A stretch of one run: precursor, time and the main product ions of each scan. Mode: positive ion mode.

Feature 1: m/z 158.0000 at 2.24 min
{78.9973, 6} {97.0078, 43} {98.0602, 5} {106.9921, 36} {125.0027, 100}

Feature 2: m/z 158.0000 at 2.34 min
{78.9973, 6} {97.0077, 42} {98.0602, 10} {106.9921, 36} {125.0027, 100}

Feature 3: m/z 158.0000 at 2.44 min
{78.9973, 6} {97.0077, 43} {106.9921, 38} {125.0027, 100}

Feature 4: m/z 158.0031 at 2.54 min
{78.9973, 6} {97.0077, 43} {106.9920, 36} {125.0026, 100} {140.0166, 4}

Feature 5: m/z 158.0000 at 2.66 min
{78.9973, 6} {97.0077, 45} {100.0758, 10} {106.9921, 37} {125.0027, 100}

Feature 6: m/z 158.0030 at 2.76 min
{78.9972, 7} {97.0077, 44} {106.9920, 37} {125.0026, 100}

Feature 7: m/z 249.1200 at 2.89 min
{188.0951, 4} {203.1187, 6} {216.0898, 9} {231.1131, 100} {249.1238, 46}

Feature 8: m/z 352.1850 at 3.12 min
{266.1840, 100} {308.1943, 56} {352.1814, 12}

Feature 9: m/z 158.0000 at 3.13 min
{78.9973, 7} {97.0078, 45} {106.9921, 38} {125.0027, 100}

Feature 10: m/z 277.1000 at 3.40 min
{133.0174, 37} {151.0281, 27} {189.0432, 12} {191.0593, 64} {209.0698, 18} {229.0750, 10} {231.0901, 21} {247.0852, 23}
{249.1012, 100} {277.0964, 57}

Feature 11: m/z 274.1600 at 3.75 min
{99.0443, 78} {109.0650, 66} {111.0437, 63} {151.0754, 63} {164.0405, 59} {179.0695, 62} {193.0853, 60} {214.1057, 64}
{242.1037, 90} {257.1017, 100}

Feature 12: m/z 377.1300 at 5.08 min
{241.0977, 13} {255.1132, 10} {283.1077, 17} {285.0870, 21} {299.1022, 14} {309.0865, 9} {315.1335, 28} {327.0977, 65}
{341.1137, 19} {359.1242, 100}

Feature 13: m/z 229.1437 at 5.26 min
{107.0857, 50} {109.0649, 91} {123.0805, 36} {123.1170, 57} {135.0806, 89} {165.1277, 25} {169.0862, 27} {175.1119, 36}
{193.1227, 56} {229.1416, 100}

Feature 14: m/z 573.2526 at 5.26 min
{89.0598, 5} {127.0586, 5} {311.2532, 5} {385.1443, 6} {399.1634, 22} {429.1733, 9} {470.1878, 5} {573.2509, 100}

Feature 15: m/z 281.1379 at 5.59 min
{111.0443, 32} {133.0648, 33} {151.0754, 13} {179.0703, 18} {197.0810, 18} {217.1228, 15} {233.1515, 13} {235.1325, 32}
{263.1275, 31} {281.1364, 100}

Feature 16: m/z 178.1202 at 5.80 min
{88.0216, 4} {91.0544, 16} {118.0732, 3} {119.0493, 46} {121.0045, 6} {130.0102, 21} {139.0149, 3} {149.0235, 6}
{150.0270, 22} {178.1228, 100}

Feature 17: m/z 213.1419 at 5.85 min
{129.0480, 19} {131.0273, 5} {145.0430, 33} {147.0223, 3} {153.0912, 2} {179.1001, 7} {195.1013, 2} {195.1313, 19}
{197.1106, 9} {213.1421, 100}

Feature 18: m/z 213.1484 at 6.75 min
{107.0856, 18} {109.1013, 27} {111.0805, 21} {119.0857, 18} {121.1013, 67} {135.1169, 16} {137.0963, 100} {149.1327, 50}
{177.1276, 50} {195.1384, 59}

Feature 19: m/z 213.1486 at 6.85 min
{107.0856, 32} {109.1014, 39} {111.0807, 26} {121.1014, 72} {129.0481, 28} {137.0963, 100} {145.0430, 47} {149.1329, 54}
{177.1279, 50} {195.1389, 60}

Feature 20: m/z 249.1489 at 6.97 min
{119.0858, 11} {145.1018, 10} {161.0962, 10} {171.1172, 10} {189.1270, 13} {193.0857, 16} {203.1435, 11} {213.1279, 25}
{231.1386, 26} {249.1473, 100}

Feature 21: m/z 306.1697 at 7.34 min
{121.1014, 8} {180.1146, 10} {211.1122, 12} {243.1387, 15} {245.1543, 16} {261.1487, 24} {264.1676, 7} {265.1404, 19}
{276.1720, 100} {306.1729, 56}

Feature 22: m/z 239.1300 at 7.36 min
{105.0337, 100} {161.0966, 4} {163.0757, 90} {179.1071, 8} {207.1019, 10} {239.1275, 4}

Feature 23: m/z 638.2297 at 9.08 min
{86.0966, 15} {104.1071, 22} {124.9997, 9} {184.0736, 100}

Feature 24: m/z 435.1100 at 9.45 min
{88.0217, 7} {134.0272, 16} {355.1885, 100} {435.1125, 10}

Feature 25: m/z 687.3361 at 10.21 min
{86.0967, 10} {125.0000, 7} {184.0736, 100} {185.0773, 15} {509.2364, 30} {549.2691, 7} {631.3103, 37} {655.3792, 4}
{687.3336, 7}

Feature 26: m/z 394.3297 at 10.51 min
{123.0805, 7} {138.0221, 34} {156.0328, 100} {353.2088, 7}

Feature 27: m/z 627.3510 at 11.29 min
{216.1388, 13} {234.1491, 16} {244.1331, 18} {262.1440, 19} {280.1541, 12} {290.1391, 14} {308.1491, 100} {326.1602, 8}
{522.4012, 7} {627.3441, 56}

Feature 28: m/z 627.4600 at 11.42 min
{216.1389, 25} {234.1493, 18} {244.1336, 39} {262.1440, 18} {280.1547, 12} {283.2632, 30} {284.2666, 36} {290.1387, 31}
{308.1491, 100} {364.2126, 17}

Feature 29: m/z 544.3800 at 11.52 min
{85.0286, 4} {121.0650, 4} {137.0598, 16} {165.0549, 17} {183.0654, 100} {193.0500, 5} {201.0761, 5} {225.0760, 12}
{243.0865, 12}

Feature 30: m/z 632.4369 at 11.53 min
{193.0862, 18} {205.1219, 13} {211.0968, 100} {218.1543, 20} {248.1281, 36} {266.1386, 28} {271.1180, 17} {292.1547, 13}
{293.1719, 18} {477.3189, 5}

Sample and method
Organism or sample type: Pseudo-nitzschia multiseries
Acquired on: Q-Exactive
Study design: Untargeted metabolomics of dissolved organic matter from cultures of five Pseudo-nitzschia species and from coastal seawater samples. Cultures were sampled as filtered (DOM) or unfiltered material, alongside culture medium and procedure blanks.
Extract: unfiltered
Material: culture dissolved organic matter
Title: Pseudonitzschia Metabolomes
Repository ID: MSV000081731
